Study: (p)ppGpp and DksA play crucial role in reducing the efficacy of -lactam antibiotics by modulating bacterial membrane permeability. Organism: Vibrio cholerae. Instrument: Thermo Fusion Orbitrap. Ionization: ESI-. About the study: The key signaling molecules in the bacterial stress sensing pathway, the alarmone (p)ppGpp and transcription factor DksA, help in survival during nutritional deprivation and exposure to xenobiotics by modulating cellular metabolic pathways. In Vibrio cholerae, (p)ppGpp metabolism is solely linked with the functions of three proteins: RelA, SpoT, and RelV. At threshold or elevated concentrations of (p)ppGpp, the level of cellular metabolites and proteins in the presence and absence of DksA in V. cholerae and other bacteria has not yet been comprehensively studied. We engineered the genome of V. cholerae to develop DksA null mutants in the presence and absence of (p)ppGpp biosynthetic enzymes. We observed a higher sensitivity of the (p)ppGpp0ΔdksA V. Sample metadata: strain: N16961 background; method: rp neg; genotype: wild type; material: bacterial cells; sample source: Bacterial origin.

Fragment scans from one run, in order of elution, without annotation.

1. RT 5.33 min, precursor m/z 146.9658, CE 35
# peak_mz,INTENSITY
61.988,100

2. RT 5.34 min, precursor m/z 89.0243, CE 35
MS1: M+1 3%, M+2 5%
# peak_mz,INTENSITY
89.024,100
80.195,11
66.127,11
50.206,12

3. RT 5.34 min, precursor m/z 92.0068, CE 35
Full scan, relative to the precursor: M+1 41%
# peak_mz,INTENSITY
82.630,66
75.502,62
68.135,74
67.323,66
65.014,100
64.012,72
59.798,68
56.909,67
54.441,77

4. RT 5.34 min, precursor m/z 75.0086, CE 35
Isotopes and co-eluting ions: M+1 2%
# peak_mz,INTENSITY
75.009,100
73.254,14
62.662,15
59.766,18
55.400,13
54.606,14
52.523,15

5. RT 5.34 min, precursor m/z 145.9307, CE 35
# peak_mz,INTENSITY
101.060,48
90.073,28
83.050,65
61.988,100
50.000,26

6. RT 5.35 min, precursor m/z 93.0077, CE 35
# peak_mz,INTENSITY
66.155,90
60.079,100
59.409,79
58.211,79
51.403,94

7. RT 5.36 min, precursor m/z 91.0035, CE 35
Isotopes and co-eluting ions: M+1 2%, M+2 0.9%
# peak_mz,INTENSITY
88.716,90
86.196,93
77.994,83
67.678,100
65.078,79
52.845,82
52.201,78

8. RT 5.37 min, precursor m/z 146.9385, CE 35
# peak_mz,INTENSITY
61.988,100

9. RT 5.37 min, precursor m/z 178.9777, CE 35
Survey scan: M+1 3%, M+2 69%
# peak_mz,INTENSITY
162.204,12
134.988,100
122.959,15
90.998,91
68.058,13
63.066,12

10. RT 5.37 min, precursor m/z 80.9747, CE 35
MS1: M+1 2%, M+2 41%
# peak_mz,INTENSITY
79.134,95
68.857,88
68.716,85
63.177,81
56.796,100
54.441,80
52.413,94

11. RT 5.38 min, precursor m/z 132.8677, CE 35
# peak_mz,INTENSITY
132.867,100
102.005,21
95.974,27
79.988,21
59.955,23

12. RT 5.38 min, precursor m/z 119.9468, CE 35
# peak_mz,INTENSITY
105.298,9
78.552,9
75.697,8
75.294,7
72.258,7
69.001,9
61.988,100
58.123,7
53.795,8

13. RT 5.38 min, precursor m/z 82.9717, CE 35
# peak_mz,INTENSITY
77.954,79
74.085,88
73.108,92
69.976,77
63.023,83
61.909,100
58.910,83
57.928,79
55.973,87
51.077,90

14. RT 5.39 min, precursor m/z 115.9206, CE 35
# peak_mz,INTENSITY
99.925,100
88.056,56
87.213,70
68.922,55
53.162,46

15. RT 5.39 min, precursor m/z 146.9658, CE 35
# peak_mz,INTENSITY
61.988,100

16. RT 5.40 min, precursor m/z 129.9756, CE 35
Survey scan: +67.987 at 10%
# peak_mz,INTENSITY
85.388,1
75.210,1
74.762,1
73.614,2
73.225,1
61.988,100
56.498,1
53.261,1

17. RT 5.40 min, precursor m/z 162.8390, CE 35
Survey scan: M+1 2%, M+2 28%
# peak_mz,INTENSITY
162.839,100
139.434,14
118.992,21
89.845,15
88.333,14
70.242,13
64.674,14
61.988,14
56.453,14
54.296,15

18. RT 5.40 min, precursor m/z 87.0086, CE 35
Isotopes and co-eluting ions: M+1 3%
# peak_mz,INTENSITY
73.833,100
68.773,77
54.714,92
53.416,97

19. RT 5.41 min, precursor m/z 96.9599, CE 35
# peak_mz,INTENSITY
96.960,99
79.957,60
78.959,100
51.929,8

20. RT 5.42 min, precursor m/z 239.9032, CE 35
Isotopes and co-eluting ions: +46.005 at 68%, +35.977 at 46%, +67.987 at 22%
# peak_mz,INTENSITY
198.891,68
150.133,57
150.005,62
149.998,92
149.984,100
146.012,56

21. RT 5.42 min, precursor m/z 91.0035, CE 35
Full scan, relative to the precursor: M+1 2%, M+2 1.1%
# peak_mz,INTENSITY
88.214,100
81.939,94
73.732,98
63.689,89
59.579,90
57.668,99
51.159,98
50.666,93

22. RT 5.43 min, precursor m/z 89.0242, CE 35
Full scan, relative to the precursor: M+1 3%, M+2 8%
# peak_mz,INTENSITY
89.024,100
80.954,14
74.665,13
68.386,15
63.498,17
62.052,14
61.494,18
59.137,16
56.182,15

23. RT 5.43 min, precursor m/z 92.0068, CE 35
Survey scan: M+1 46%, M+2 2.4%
# peak_mz,INTENSITY
85.736,90
84.168,87
78.702,84
61.619,86
60.855,96
54.105,100

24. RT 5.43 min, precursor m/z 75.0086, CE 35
# peak_mz,INTENSITY
75.009,100
59.113,14
57.543,14

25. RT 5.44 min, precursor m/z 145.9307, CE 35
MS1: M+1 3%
# peak_mz,INTENSITY
115.645,30
115.479,35
113.682,46
111.164,31
101.165,31
73.353,36
67.699,30
65.862,30
61.988,100
56.328,31

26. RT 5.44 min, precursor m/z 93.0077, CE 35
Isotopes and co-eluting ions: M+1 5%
# peak_mz,INTENSITY
78.904,96
64.726,93
64.715,100
64.566,94
61.019,99
60.137,96

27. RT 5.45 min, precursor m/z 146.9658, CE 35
# peak_mz,INTENSITY
61.988,100

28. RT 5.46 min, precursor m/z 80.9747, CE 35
# peak_mz,INTENSITY
74.962,84
69.233,78
59.628,81
53.772,100

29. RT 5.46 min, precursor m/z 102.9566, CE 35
# peak_mz,INTENSITY
85.718,87
78.534,91
69.585,100
59.552,94
54.254,93
51.083,87

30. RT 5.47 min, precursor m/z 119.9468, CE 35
# peak_mz,INTENSITY
106.539,7
104.671,8
61.988,100
55.688,8
54.871,8
53.448,8

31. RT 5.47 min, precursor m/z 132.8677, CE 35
# peak_mz,INTENSITY
132.867,100
107.133,45
92.949,33
87.008,44
71.013,36
65.087,32
59.995,38
54.085,35

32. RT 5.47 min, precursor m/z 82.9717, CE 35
# peak_mz,INTENSITY
76.252,100
65.428,88
56.443,90
53.678,92

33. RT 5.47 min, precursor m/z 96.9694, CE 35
# peak_mz,INTENSITY
79.957,59
78.959,100
50.046,7

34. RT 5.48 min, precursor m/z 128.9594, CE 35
# peak_mz,INTENSITY
117.161,100
112.030,92
60.331,88
58.721,82

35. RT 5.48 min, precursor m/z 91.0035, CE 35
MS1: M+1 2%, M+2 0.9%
# peak_mz,INTENSITY
83.058,95
72.941,98
70.040,100
63.925,100
58.032,92
56.965,96
56.047,86
53.939,94

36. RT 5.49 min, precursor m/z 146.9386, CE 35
# peak_mz,INTENSITY
61.988,100

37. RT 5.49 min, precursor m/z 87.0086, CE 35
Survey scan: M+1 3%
# peak_mz,INTENSITY
80.541,80
64.142,77
63.593,80
61.852,76
53.686,91
52.933,100

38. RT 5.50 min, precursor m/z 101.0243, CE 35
# peak_mz,INTENSITY
79.237,95
70.893,100
62.308,95
58.022,80

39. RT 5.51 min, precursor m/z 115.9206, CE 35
# peak_mz,INTENSITY
115.920,81
99.925,100
79.939,58
76.102,69

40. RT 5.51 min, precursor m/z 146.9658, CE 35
# peak_mz,INTENSITY
61.988,100

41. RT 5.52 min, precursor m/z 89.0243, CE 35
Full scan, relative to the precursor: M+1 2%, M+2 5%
# peak_mz,INTENSITY
89.024,100
84.989,13
84.581,11
52.534,14

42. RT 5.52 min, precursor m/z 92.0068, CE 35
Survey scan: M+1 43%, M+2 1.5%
# peak_mz,INTENSITY
72.470,100
67.055,87
66.209,86
59.986,80
57.738,88
56.412,97
55.063,92
51.387,95
51.139,96
50.113,83

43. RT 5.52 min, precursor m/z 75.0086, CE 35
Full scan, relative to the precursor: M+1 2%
# peak_mz,INTENSITY
75.008,100
69.805,13
66.071,13
59.595,13
57.852,14

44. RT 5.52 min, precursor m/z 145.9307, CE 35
# peak_mz,INTENSITY
137.899,26
111.908,37
82.507,27
61.988,100

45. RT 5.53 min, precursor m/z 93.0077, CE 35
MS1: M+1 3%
# peak_mz,INTENSITY
91.485,85
76.588,80
71.644,82
69.026,78
67.297,100
64.771,86
61.958,84
59.322,90
54.759,79
50.303,91

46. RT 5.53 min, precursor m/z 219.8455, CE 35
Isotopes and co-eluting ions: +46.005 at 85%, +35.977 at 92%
# peak_mz,INTENSITY
148.043,76
129.867,85
117.021,69
81.914,68
80.878,74
80.875,100
59.995,68

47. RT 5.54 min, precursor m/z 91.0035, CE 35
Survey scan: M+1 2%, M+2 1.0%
# peak_mz,INTENSITY
88.056,96
79.077,100
66.904,85
65.098,86

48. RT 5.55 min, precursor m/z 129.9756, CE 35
# peak_mz,INTENSITY
93.840,1
77.360,1
71.637,1
70.079,1
61.988,100
58.492,1
55.485,1
55.318,1
52.121,1

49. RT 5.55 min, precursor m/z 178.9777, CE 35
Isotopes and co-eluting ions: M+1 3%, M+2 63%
# peak_mz,INTENSITY
149.162,14
146.967,13
134.988,90
133.964,14
119.991,14
90.998,100

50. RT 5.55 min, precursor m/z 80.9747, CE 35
# peak_mz,INTENSITY
65.649,95
60.725,100

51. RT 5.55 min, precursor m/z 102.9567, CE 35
# peak_mz,INTENSITY
85.228,92
84.629,80
82.545,83
78.209,84
72.695,85
71.012,85
57.871,87
57.596,100
56.831,92

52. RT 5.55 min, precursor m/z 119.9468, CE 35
# peak_mz,INTENSITY
116.129,9
93.093,8
61.988,100
59.069,9

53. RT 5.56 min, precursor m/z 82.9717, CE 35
# peak_mz,INTENSITY
75.011,100
70.879,99
63.095,95
62.993,89
58.048,86
57.922,85
57.059,84
56.889,89
53.931,96
50.046,82

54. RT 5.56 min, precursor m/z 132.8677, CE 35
# peak_mz,INTENSITY
132.867,100
118.209,27
113.455,26
99.543,27
89.068,26
70.723,25
66.117,26
58.552,26
56.821,33
52.462,25

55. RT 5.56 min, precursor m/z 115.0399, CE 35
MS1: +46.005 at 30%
# peak_mz,INTENSITY
112.999,85
97.931,100
85.919,83
61.965,71

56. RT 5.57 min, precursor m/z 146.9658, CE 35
# peak_mz,INTENSITY
61.988,100

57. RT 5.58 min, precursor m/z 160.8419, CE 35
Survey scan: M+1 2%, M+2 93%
# peak_mz,INTENSITY
160.842,100
135.969,18
117.140,16
93.077,15

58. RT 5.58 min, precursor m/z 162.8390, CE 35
# peak_mz,INTENSITY
162.839,100
150.137,15
118.992,21
61.988,23

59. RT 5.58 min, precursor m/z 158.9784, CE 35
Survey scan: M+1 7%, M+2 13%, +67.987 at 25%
# peak_mz,INTENSITY
130.984,51
102.989,100
94.929,9
68.995,18

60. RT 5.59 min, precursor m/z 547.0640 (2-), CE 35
# peak_mz,INTENSITY
952.362,19
822.040,20
547.063,89
517.032,16
295.426,18
272.089,20
143.046,21
128.035,17
78.959,100
56.874,17

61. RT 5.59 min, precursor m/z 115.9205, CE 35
# peak_mz,INTENSITY
105.623,72
89.398,100
83.205,74
77.142,73
73.798,84
63.955,87
56.880,87
53.419,76

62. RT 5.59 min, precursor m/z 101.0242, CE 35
# peak_mz,INTENSITY
73.571,100
60.313,80

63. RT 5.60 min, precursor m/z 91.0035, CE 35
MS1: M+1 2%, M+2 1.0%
# peak_mz,INTENSITY
76.661,85
72.581,100
67.633,96
50.354,99

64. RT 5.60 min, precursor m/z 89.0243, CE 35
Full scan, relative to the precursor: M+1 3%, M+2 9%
# peak_mz,INTENSITY
89.024,100
74.701,11
73.289,12
67.758,12
64.518,12
61.469,14
58.041,12
53.573,11
51.785,13

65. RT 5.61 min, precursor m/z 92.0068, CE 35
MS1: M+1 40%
# peak_mz,INTENSITY
75.844,100
63.227,82
59.445,88
55.488,66
54.599,76
50.368,95

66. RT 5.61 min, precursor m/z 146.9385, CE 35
# peak_mz,INTENSITY
61.988,100

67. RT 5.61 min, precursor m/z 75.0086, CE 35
# peak_mz,INTENSITY
75.008,100
72.698,21
64.985,17
51.551,17

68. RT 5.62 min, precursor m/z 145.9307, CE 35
# peak_mz,INTENSITY
134.117,45
101.933,60
90.115,42
89.981,39
83.050,37
67.036,38
62.958,39
61.988,100

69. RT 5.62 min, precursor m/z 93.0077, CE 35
# peak_mz,INTENSITY
86.672,88
86.567,87
81.445,92
79.898,89
75.910,100
68.500,82
55.278,95
54.404,83
52.074,87
50.640,86

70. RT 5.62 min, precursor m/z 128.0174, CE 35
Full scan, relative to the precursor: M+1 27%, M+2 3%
# peak_mz,INTENSITY
101.006,40
84.590,32
76.319,28
74.706,29
62.089,31
57.975,100
56.857,31
52.781,32
51.581,28

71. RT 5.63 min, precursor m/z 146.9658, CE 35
# peak_mz,INTENSITY
61.988,100

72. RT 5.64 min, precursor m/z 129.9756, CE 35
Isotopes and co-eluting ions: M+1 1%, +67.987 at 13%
# peak_mz,INTENSITY
123.481,2
90.522,1
87.927,1
75.848,1
74.043,1
70.637,1
65.779,2
61.988,100
56.470,1
53.763,1

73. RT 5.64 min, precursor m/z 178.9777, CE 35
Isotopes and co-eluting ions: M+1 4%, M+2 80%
# peak_mz,INTENSITY
134.988,88
90.998,100
87.070,12
52.946,11

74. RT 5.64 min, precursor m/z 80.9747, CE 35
# peak_mz,INTENSITY
79.123,84
76.040,98
70.878,100
50.519,90

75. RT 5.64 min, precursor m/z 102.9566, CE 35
# peak_mz,INTENSITY
90.637,100
58.504,100

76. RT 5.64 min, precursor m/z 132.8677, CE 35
# peak_mz,INTENSITY
132.867,100
124.061,31
78.964,31
70.026,31

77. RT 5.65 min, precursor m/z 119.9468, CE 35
# peak_mz,INTENSITY
108.628,9
98.523,10
86.061,8
80.273,9
78.641,8
78.239,8
74.452,8
62.383,8
61.988,100
61.589,9

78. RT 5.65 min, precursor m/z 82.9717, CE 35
# peak_mz,INTENSITY
76.950,87
73.759,100
50.533,90

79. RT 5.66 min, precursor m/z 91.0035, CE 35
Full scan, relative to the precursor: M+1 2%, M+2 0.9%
# peak_mz,INTENSITY
61.272,85
60.183,95
53.822,100

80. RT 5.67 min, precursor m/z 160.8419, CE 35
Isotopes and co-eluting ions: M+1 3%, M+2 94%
# peak_mz,INTENSITY
160.842,100
113.132,17
104.986,21
94.857,16
63.992,16

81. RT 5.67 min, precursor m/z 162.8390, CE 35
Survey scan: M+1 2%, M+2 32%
# peak_mz,INTENSITY
162.839,100
118.992,27
108.947,18
61.988,33

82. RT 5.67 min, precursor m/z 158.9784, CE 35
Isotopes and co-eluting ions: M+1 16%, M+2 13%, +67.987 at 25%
# peak_mz,INTENSITY
130.983,65
126.030,9
102.988,100
98.030,11
68.995,20

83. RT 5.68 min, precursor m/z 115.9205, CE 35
# peak_mz,INTENSITY
115.920,84
99.925,100
63.084,72

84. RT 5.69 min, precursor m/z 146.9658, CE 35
# peak_mz,INTENSITY
61.988,100

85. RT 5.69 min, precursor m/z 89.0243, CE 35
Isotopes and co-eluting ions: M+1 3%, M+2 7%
# peak_mz,INTENSITY
89.024,100
59.013,11
58.511,13
58.475,13

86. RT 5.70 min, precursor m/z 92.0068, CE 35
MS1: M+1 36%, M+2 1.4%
# peak_mz,INTENSITY
69.460,88
64.689,95
58.220,94
57.951,100
54.726,93

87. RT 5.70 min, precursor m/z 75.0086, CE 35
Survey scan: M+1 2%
# peak_mz,INTENSITY
75.009,100
66.613,11
63.066,12
56.752,11
55.288,11
51.244,12

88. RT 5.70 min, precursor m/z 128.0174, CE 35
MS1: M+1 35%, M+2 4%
# peak_mz,INTENSITY
118.788,91
109.432,89
107.581,89
79.527,83
76.034,88
73.954,84
57.975,100

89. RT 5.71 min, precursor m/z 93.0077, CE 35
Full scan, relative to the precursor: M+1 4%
# peak_mz,INTENSITY
82.943,100
74.215,94
67.062,93
59.989,83

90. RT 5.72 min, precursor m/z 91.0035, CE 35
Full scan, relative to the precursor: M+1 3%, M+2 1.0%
# peak_mz,INTENSITY
73.228,80
63.987,100
63.779,81
62.400,72
61.692,90
54.408,75
53.185,78

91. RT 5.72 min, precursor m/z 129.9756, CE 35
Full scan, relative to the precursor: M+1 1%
# peak_mz,INTENSITY
118.117,1
117.967,1
88.040,2
87.106,1
73.902,1
61.988,100

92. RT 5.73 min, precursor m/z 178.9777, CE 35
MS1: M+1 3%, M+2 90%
# peak_mz,INTENSITY
158.161,12
147.828,11
134.988,100
125.933,11
101.937,11
90.998,99

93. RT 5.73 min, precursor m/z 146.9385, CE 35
# peak_mz,INTENSITY
61.988,100

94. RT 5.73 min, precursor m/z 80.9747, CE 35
# peak_mz,INTENSITY
73.128,100
58.846,85
54.802,85

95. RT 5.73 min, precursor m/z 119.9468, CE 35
# peak_mz,INTENSITY
108.289,7
98.474,7
93.696,8
86.032,8
61.988,100
61.908,8
58.493,8
55.771,8

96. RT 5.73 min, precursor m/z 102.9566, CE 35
# peak_mz,INTENSITY
90.561,100
85.664,86
79.367,89
78.859,91
74.096,93
62.217,79
54.403,85

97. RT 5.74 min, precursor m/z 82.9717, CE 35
# peak_mz,INTENSITY
67.895,100
66.592,91
57.944,85
56.116,77

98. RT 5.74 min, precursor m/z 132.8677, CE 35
# peak_mz,INTENSITY
132.867,100
102.862,22
79.024,24
71.877,24
61.998,23
59.087,25

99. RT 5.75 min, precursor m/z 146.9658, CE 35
# peak_mz,INTENSITY
61.988,100

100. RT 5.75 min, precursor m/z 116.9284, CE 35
# peak_mz,INTENSITY
116.928,71
102.114,6
99.926,100
81.880,5
73.029,24
64.996,5

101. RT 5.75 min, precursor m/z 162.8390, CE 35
# peak_mz,INTENSITY
162.839,100
118.992,22
64.896,15
61.988,33

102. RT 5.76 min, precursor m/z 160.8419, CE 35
# peak_mz,INTENSITY
160.842,100
131.984,14
104.986,17
95.973,14
68.003,12

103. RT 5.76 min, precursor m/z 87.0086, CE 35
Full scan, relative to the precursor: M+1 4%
# peak_mz,INTENSITY
83.996,85
83.091,100
76.267,81
67.835,83
59.336,85
57.804,82
55.848,90
54.929,73
50.768,74

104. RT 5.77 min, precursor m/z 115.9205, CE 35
# peak_mz,INTENSITY
106.362,95
99.925,100
83.889,91
82.065,86
76.132,79
52.699,95

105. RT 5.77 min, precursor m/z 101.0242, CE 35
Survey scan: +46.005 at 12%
# peak_mz,INTENSITY
90.958,97
65.999,92
60.548,89
50.837,100

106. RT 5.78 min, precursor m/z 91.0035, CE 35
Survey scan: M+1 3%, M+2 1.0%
# peak_mz,INTENSITY
85.146,100
70.055,91
69.330,89
68.260,94
60.029,87
53.945,92

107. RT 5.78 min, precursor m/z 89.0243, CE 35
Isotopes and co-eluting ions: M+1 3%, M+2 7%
# peak_mz,INTENSITY
89.024,100
83.991,12
81.492,12
70.382,13
61.505,15

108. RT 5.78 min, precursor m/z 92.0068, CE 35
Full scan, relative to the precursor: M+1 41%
# peak_mz,INTENSITY
90.378,85
62.470,86
54.329,100

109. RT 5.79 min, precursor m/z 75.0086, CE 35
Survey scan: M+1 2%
# peak_mz,INTENSITY
75.009,100
70.972,21
68.581,19
65.490,18

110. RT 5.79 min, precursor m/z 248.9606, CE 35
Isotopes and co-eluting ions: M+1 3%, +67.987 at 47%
# peak_mz,INTENSITY
235.043,7
216.826,8
136.909,26
112.985,100
92.919,31
53.962,9

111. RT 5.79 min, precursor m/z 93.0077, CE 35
# peak_mz,INTENSITY
90.703,76
81.379,95
70.873,95
70.715,77
68.870,83
64.624,100
64.432,78
60.265,96
58.079,84
54.589,74

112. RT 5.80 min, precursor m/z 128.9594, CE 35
# peak_mz,INTENSITY
121.832,84
121.160,100
116.037,89
96.069,84
85.040,80
72.924,79

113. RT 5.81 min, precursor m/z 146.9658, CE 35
# peak_mz,INTENSITY
61.988,100

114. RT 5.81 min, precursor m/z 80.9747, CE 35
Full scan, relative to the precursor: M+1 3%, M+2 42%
# peak_mz,INTENSITY
78.119,88
64.550,100

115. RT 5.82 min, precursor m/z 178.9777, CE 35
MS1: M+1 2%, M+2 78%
# peak_mz,INTENSITY
178.977,14
134.987,62
132.104,11
97.136,11
92.925,13
90.998,100

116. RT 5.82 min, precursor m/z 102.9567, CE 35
# peak_mz,INTENSITY
101.372,88
101.109,91
86.374,97
67.588,100
60.912,84
55.679,93
53.486,90

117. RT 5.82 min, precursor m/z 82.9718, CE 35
# peak_mz,INTENSITY
70.029,94
64.020,77
61.171,100

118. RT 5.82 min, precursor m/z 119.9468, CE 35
# peak_mz,INTENSITY
93.106,8
78.949,9
65.026,7
61.988,100
